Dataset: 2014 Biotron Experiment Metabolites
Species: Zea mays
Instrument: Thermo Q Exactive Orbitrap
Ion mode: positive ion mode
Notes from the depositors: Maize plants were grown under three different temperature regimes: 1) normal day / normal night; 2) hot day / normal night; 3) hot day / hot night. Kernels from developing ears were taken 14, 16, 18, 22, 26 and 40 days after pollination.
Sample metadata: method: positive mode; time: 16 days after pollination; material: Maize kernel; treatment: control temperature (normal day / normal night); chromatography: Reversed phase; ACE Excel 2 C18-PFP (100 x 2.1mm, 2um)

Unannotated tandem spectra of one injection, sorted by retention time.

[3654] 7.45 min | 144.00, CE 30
strong (>30%): 84.960 88.024 122.019
medium (5-30%): 56.966 79.019 97.008 102.971 120.024 120.981
weak (<5%): 97.029

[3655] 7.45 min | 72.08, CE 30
strong (>30%): 55.055 72.082
medium (5-30%): 57.058
weak (<5%): 53.040 56.050

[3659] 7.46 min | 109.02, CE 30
strong (>30%): 87.005
medium (5-30%): 86.007 96.010
weak (<5%): 77.999

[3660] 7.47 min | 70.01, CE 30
strong (>30%): 52.008 60.886 62.723 64.944 66.633

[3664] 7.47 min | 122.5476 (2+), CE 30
strong (>30%): 56.966 79.019 88.024
medium (5-30%): 67.511 70.013 76.516 97.029
weak (<5%): 58.505 88.526 99.531

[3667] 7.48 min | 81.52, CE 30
strong (>30%): 56.966 71.030
weak (<5%): 74.051 75.958 77.009

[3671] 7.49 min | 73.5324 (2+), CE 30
strong (>30%): 56.050 56.059 57.034 57.071
medium (5-30%): 55.055 58.062 68.527 71.030 80.505 94.085

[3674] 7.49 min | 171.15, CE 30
strong (>30%): 148.977
medium (5-30%): 88.953 89.072 89.941 107.951 125.961 130.967 171.150
weak (<5%): 72.045 148.018

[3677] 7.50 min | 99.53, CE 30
strong (>30%): 56.966 88.024
medium (5-30%): 79.019 87.005 97.010
weak (<5%): 72.045 77.013 83.014 96.010 98.008

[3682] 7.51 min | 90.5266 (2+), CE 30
strong (>30%): 56.966 67.511 76.516
medium (5-30%): 58.505 79.018 85.521 88.024

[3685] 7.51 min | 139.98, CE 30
strong (>30%): 56.966 74.097 98.984 116.966 139.982
medium (5-30%): 80.946 114.089 116.995 117.966
weak (<5%): 98.956

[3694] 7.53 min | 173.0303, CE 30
strong (>30%): 122.020 148.977 150.015
medium (5-30%): 99.004 125.961 130.966 132.004
weak (<5%): 89.940 107.951 149.941

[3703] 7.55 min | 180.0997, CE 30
strong (>30%): 56.966 111.969 116.002 129.979 139.982 140.068
medium (5-30%): 84.960 97.992 157.974 157.993

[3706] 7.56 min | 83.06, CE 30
strong (>30%): 56.051 71.030 80.035 83.061

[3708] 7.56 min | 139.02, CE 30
strong (>30%): 56.966 74.097 98.985 116.967
medium (5-30%): 114.089 115.971
weak (<5%): 80.946 97.065 114.971 116.995

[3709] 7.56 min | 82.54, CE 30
strong (>30%): 56.966 71.030 80.035
medium (5-30%): 72.029

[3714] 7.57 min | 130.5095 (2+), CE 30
strong (>30%): 87.005 97.010
medium (5-30%): 76.516 85.521 88.005 88.024 96.010 97.029 98.513 113.964

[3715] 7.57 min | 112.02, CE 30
strong (>30%): 56.966 79.019 88.005 88.024 97.010 98.008
medium (5-30%): 77.014 86.019 89.002 107.013

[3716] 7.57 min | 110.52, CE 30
strong (>30%): 87.005
medium (5-30%): 56.966 79.019 88.005 88.024 96.010 97.010
weak (<5%): 60.045 72.938 78.000

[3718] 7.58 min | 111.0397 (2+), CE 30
strong (>30%): 87.005 96.010
medium (5-30%): 56.966 76.516 85.521 88.024 97.010 98.008 113.964 131.975

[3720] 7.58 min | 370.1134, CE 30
strong (>30%): 162.055 190.051
medium (5-30%): 85.029 163.058 208.061
weak (<5%): 69.034 97.029 127.039 145.049 204.066

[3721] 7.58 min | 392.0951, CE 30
strong (>30%): 230.042 392.094
medium (5-30%): 231.046

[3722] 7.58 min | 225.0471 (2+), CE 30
strong (>30%): 162.056 190.536 213.539 282.029
medium (5-30%): 85.029 97.029 191.039 199.542 204.534 264.018

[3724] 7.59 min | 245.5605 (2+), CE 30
strong (>30%): 190.536 213.539 282.029
medium (5-30%): 97.029 162.055 191.039 199.542 204.534 214.041 222.545

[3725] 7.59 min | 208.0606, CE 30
strong (>30%): 84.960 162.055
medium (5-30%): 102.971 120.981 143.997 163.058
weak (<5%): 125.986 162.009 190.051

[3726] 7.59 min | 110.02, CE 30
strong (>30%): 87.005
medium (5-30%): 56.966 88.024 96.010 97.010
weak (<5%): 72.938 77.999 79.019 86.007 88.005

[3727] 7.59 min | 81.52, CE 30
strong (>30%): 56.966 67.511 71.030 76.516
medium (5-30%): 59.522 66.472 66.517 66.812 68.527 68.650

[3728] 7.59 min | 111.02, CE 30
strong (>30%): 87.005
medium (5-30%): 56.966 79.019 88.005 88.024 96.010 97.010 98.008
weak (<5%): 89.003 97.029

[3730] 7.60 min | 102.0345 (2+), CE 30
strong (>30%): 56.966 67.511 76.516 79.019 88.024
medium (5-30%): 58.505 59.061 60.045 85.521 97.029

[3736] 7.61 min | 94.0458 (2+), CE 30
strong (>30%): 71.030 80.035
medium (5-30%): 59.522 68.527 71.530 72.029 80.536 81.034 82.538
weak (<5%): 118.035

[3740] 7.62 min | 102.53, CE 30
strong (>30%): 56.966 79.019 88.024
weak (<5%): 60.045 61.041 97.029

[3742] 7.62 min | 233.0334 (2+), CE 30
strong (>30%): 69.034 73.029 85.029 97.029 162.056 189.517 190.537 198.523 251.996 275.994

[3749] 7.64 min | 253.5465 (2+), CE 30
strong (>30%): 73.029 85.029 97.029 162.055 189.518 198.522 212.520 251.997 275.994 279.991

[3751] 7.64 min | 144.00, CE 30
strong (>30%): 88.024 122.020
medium (5-30%): 56.966 79.019 84.961 97.008 102.971 120.024 121.967
weak (<5%): 120.981

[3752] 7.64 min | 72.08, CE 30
strong (>30%): 55.055 72.082
medium (5-30%): 57.058
weak (<5%): 56.051 56.058

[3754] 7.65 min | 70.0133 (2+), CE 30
strong (>30%): 122.702 138.259

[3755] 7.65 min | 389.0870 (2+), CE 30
strong (>30%): 85.029 162.056 190.051 208.061 264.018 282.029 408.060 426.071
medium (5-30%): 283.033 409.062

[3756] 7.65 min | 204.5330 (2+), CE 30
strong (>30%): 139.983
medium (5-30%): 116.967 126.055 128.951 138.055 140.982 146.962 162.999 163.941 181.951

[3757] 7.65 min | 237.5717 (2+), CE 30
strong (>30%): 182.548 183.049 196.545
medium (5-30%): 97.029 162.056 173.543 183.547 197.046 205.551 214.556

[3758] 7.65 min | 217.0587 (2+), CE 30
strong (>30%): 157.026 176.972 182.548 194.944 194.983 196.545
medium (5-30%): 97.029 146.962 162.056 183.050

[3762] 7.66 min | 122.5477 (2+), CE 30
strong (>30%): 56.966 79.019 88.024
medium (5-30%): 67.511 70.013 76.516 97.029
weak (<5%): 58.505 79.521 88.526

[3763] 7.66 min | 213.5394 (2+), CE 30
strong (>30%): 84.960 143.996 149.940 162.056 172.978 190.536 282.029
medium (5-30%): 141.001 190.988 199.541

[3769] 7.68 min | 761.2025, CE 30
strong (>30%): 392.095
weak (<5%): 230.042 393.094 751.455

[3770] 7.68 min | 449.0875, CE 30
strong (>30%): 264.018 282.029
medium (5-30%): 282.003 312.000 329.146 330.008 408.060 426.071
weak (<5%): 386.032 412.954

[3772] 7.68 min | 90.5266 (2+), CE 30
strong (>30%): 56.966 67.511 76.516
medium (5-30%): 79.019 85.521 88.024
weak (<5%): 58.506 92.106

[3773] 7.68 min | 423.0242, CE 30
strong (>30%): 248.971 296.993 320.994
medium (5-30%): 115.108

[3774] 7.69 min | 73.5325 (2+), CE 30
strong (>30%): 56.051 56.059 57.034 57.071
medium (5-30%): 55.055 58.062 68.527 75.045 112.507 123.197

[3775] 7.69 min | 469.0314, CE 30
strong (>30%): 296.993 320.993
medium (5-30%): 82.877 118.150 171.109 210.871 233.840 281.186 322.000 457.782

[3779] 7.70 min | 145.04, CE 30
strong (>30%): 122.019
medium (5-30%): 72.082 84.960 97.008 121.966
weak (<5%): 86.097 102.971 112.112 129.139

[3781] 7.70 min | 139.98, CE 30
strong (>30%): 56.966 74.097 98.985 116.966
medium (5-30%): 80.946 114.089 121.028 139.982
weak (<5%): 116.995 117.966

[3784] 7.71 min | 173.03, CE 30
strong (>30%): 122.019 150.014
medium (5-30%): 99.004 125.961 132.004 148.977
weak (<5%): 107.950 130.966 149.941 151.018

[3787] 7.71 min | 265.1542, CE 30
strong (>30%): 177.054
medium (5-30%): 72.081 89.108 145.028 178.057
weak (<5%): 248.128

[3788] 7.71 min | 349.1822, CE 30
strong (>30%): 349.182
weak (<5%): 51.704 72.690 84.342 88.630 106.350 110.644

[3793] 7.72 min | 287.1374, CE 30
strong (>30%): 199.037
medium (5-30%): 200.041 287.138

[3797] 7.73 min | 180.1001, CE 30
strong (>30%): 56.966 97.992 111.969 116.003 129.979 139.983 140.068
medium (5-30%): 84.961 157.975 157.993

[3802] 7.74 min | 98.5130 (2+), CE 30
strong (>30%): 56.966 57.046 76.516 87.005 88.024 96.010 113.965 131.975
medium (5-30%): 67.511 85.521

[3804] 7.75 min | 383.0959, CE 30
strong (>30%): 185.043
medium (5-30%): 53.052 93.038 236.123 334.276 378.295

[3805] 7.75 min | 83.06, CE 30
strong (>30%): 83.061
medium (5-30%): 51.020 72.042

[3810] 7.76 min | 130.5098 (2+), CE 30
strong (>30%): 87.005 97.010
medium (5-30%): 76.516 85.521 88.005 88.024 96.010 97.029 98.513 113.965

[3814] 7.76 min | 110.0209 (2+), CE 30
strong (>30%): 87.005
medium (5-30%): 56.966 76.516 85.521 88.024 96.010 97.010 113.964 131.974
weak (<5%): 87.506

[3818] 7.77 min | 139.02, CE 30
strong (>30%): 56.966 74.097 98.985 116.966
medium (5-30%): 80.946 114.089 115.970 116.995
weak (<5%): 81.034 114.971

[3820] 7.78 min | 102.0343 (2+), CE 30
strong (>30%): 56.966 67.511 76.516 79.019 88.024
medium (5-30%): 58.506 59.061 60.045 85.521 97.029

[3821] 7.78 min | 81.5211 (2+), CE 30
strong (>30%): 56.966 67.511 71.030 76.516
medium (5-30%): 51.736 59.522 68.527 69.127 131.115 152.424

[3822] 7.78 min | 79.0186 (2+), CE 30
strong (>30%): 56.966 60.045 67.511 76.516
medium (5-30%): 61.040
weak (<5%): 62.912 83.047 85.521 123.613 153.162

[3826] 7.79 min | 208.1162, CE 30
strong (>30%): 84.961 147.067 191.090
medium (5-30%): 102.971 125.986 143.997 147.100 148.071 190.084 192.094

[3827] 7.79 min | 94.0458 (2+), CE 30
strong (>30%): 71.030 80.035
medium (5-30%): 59.522 68.527 71.530 72.029 80.536 82.538
weak (<5%): 81.034 100.025

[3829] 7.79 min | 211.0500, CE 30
strong (>30%): 88.954 121.029
medium (5-30%): 84.961 86.965 94.066 106.963 138.055 147.990 171.100 193.098

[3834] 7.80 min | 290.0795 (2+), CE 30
strong (>30%): 130.065 260.561
medium (5-30%): 90.977 132.081 176.071 191.039 200.045 255.039 261.058 285.895

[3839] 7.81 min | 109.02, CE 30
strong (>30%): 87.005
medium (5-30%): 86.007 96.010
weak (<5%): 72.938 77.999 95.012

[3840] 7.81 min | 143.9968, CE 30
strong (>30%): 79.018 88.024 122.019
medium (5-30%): 56.966 84.960 97.008 97.029 102.971 120.981 121.966

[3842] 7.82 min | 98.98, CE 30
strong (>30%): 56.966 57.046 87.004 88.024
medium (5-30%): 96.010 97.010
weak (<5%): 79.019 97.027

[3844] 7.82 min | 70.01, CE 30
strong (>30%): 66.839

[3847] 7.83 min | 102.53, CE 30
strong (>30%): 56.966 88.024
medium (5-30%): 79.018 97.029
weak (<5%): 60.045 61.040 70.013

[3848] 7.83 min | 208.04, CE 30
strong (>30%): 84.960 147.066 191.089
medium (5-30%): 102.971 120.981 125.986 143.997 147.099 162.007 190.083

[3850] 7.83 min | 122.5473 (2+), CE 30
strong (>30%): 56.966 79.019 88.024
medium (5-30%): 67.511 70.013 76.516 97.029
weak (<5%): 58.505 88.526 99.531

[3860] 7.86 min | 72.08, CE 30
strong (>30%): 55.055 72.082
medium (5-30%): 57.058
weak (<5%): 55.019 56.050 56.058

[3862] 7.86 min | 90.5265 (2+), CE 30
strong (>30%): 56.966 76.516
medium (5-30%): 67.511 85.521 88.024
weak (<5%): 58.506 79.019 97.029 128.068 136.513

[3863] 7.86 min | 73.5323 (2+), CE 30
strong (>30%): 56.050 56.058 57.034
medium (5-30%): 51.058 52.949 57.071 58.062 70.729 75.045 84.082

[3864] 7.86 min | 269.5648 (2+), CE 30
strong (>30%): 130.065 132.081 176.071 182.033 191.038
medium (5-30%): 177.008 197.544 200.044 219.018 237.028

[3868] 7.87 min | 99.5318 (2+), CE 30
strong (>30%): 56.966 57.046 76.516 85.521 87.005 88.024
medium (5-30%): 67.511 72.045 79.019 113.964

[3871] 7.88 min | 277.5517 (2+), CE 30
strong (>30%): 130.065 230.957
medium (5-30%): 131.069 176.072 212.946 213.922 216.980 234.989
weak (<5%): 97.029 198.969

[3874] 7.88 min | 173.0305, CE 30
strong (>30%): 122.020 150.015
medium (5-30%): 99.004 125.961 132.004 148.977
weak (<5%): 107.951 130.967 149.940 173.030

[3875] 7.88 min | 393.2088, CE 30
strong (>30%): 393.209
medium (5-30%): 149.023
weak (<5%): 297.797 325.870 328.653

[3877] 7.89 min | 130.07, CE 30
strong (>30%): 87.005
medium (5-30%): 96.010 113.964
weak (<5%): 77.999 86.007

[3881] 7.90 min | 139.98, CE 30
strong (>30%): 56.966 74.097 98.985 116.967
medium (5-30%): 114.089 139.982
weak (<5%): 80.946 95.086 116.995 117.967

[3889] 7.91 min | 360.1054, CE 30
strong (>30%): 360.106
weak (<5%): 130.065 151.827 153.063 243.738 335.121

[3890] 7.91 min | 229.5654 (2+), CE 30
strong (>30%): 130.066 197.545 206.550
medium (5-30%): 158.061 176.071 188.539 198.046 207.052 237.028 255.040

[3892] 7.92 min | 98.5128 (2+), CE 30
strong (>30%): 56.966 57.046 87.005
medium (5-30%): 67.511 76.516 88.024 96.010 113.964 116.995 131.975

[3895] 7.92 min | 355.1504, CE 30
strong (>30%): 130.065
medium (5-30%): 131.069 176.071
weak (<5%): 308.903

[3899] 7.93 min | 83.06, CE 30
strong (>30%): 56.050 60.855 75.485 80.035 83.061

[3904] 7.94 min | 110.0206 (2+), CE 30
strong (>30%): 87.005
medium (5-30%): 76.516 88.024 96.010 97.010 113.964 131.975
weak (<5%): 78.000 85.521 98.513

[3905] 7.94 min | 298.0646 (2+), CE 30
strong (>30%): 130.065 176.071
medium (5-30%): 131.069 136.062 198.969 216.980 232.929 234.989 250.939
weak (<5%): 150.970

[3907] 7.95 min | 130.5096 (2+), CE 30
strong (>30%): 87.005 97.010
medium (5-30%): 76.516 85.521 88.005 88.024 96.010 97.029 98.513 99.513

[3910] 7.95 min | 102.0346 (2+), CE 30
strong (>30%): 56.966 67.511 76.516 79.019 88.024
medium (5-30%): 58.506 59.061 60.045 85.521 97.029

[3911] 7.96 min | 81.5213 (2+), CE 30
strong (>30%): 56.966 71.030 76.516
medium (5-30%): 59.522 67.511 68.527 92.100 99.020 99.507 134.121

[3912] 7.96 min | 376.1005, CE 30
strong (>30%): 214.048
medium (5-30%): 215.051
weak (<5%): 376.101

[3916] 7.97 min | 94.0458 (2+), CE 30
strong (>30%): 71.030 80.035
medium (5-30%): 59.522 68.527 71.530 72.029 80.536 81.034
weak (<5%): 82.538 100.025

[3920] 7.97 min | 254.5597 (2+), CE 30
strong (>30%): 130.065 197.544 206.550 230.956
medium (5-30%): 73.029 84.960 146.997 176.071 189.008 213.923

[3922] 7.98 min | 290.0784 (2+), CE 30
strong (>30%): 130.066 132.081 176.072 182.034 191.040 197.545 269.566
medium (5-30%): 188.539 219.018 237.029

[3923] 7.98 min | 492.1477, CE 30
strong (>30%): 492.152
medium (5-30%): 140.068 360.107
weak (<5%): 54.015 85.996 220.936 317.087

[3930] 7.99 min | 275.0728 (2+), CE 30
strong (>30%): 130.065 188.539 197.544 206.550 210.950 228.960 245.555 254.560
medium (5-30%): 176.070 255.039

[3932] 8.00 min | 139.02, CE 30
strong (>30%): 56.966 74.097 98.985 116.966
medium (5-30%): 114.089 115.970 116.995
weak (<5%): 80.946 99.056 114.971

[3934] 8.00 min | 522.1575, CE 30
strong (>30%): 522.158
medium (5-30%): 347.095 360.105
weak (<5%): 51.925 185.144

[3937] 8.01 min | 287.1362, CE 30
strong (>30%): 282.027 287.137
medium (5-30%): 130.066 177.054 228.267 240.910 262.019 264.019 267.957

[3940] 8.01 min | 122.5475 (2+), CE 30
strong (>30%): 56.966 79.019 88.024
medium (5-30%): 58.505 67.511 70.013 76.516 97.029
weak (<5%): 79.520 88.526

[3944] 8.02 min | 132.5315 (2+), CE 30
strong (>30%): 76.516 85.521 88.005 88.024 89.003 97.010 97.029 98.008
medium (5-30%): 99.513 100.511

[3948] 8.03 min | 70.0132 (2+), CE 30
strong (>30%): 55.669 55.906 61.454 68.189 75.721 83.627 91.205

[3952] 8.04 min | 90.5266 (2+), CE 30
strong (>30%): 56.966 67.511 76.516
medium (5-30%): 79.019 85.521 88.024
weak (<5%): 61.424 62.067 105.501 122.677

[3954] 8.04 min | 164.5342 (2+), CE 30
strong (>30%): 141.518 141.979 142.026 150.523
medium (5-30%): 100.025 116.967 118.035 127.521 140.982 151.025

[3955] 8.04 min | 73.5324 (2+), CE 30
strong (>30%): 56.050 56.058 57.034
medium (5-30%): 55.055 57.071 58.061 58.066 58.999 75.044 104.983

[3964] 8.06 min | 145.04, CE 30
strong (>30%): 122.020
medium (5-30%): 72.082 84.961 97.008 121.967
weak (<5%): 62.930 90.020 112.113 129.139

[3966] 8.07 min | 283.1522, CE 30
strong (>30%): 283.152
medium (5-30%): 265.141
weak (<5%): 130.065 271.814

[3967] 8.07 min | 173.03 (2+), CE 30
strong (>30%): 122.020 150.015
medium (5-30%): 99.004 125.962 132.004 148.977
weak (<5%): 130.967 148.039 149.941 151.019

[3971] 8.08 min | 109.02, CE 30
strong (>30%): 87.005
medium (5-30%): 86.007 96.010
weak (<5%): 72.938 77.999 95.012

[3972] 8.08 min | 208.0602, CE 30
strong (>30%): 84.960 162.055
medium (5-30%): 102.971 120.981 125.986 143.997 163.058
weak (<5%): 138.992 162.008 190.050

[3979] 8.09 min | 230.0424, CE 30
strong (>30%): 130.066 174.099 181.953

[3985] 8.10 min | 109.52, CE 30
strong (>30%): 87.005
medium (5-30%): 96.010
weak (<5%): 72.938 77.999 86.007

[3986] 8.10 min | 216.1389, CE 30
strong (>30%): 216.139
medium (5-30%): 151.938 157.026
weak (<5%): 80.949 133.928
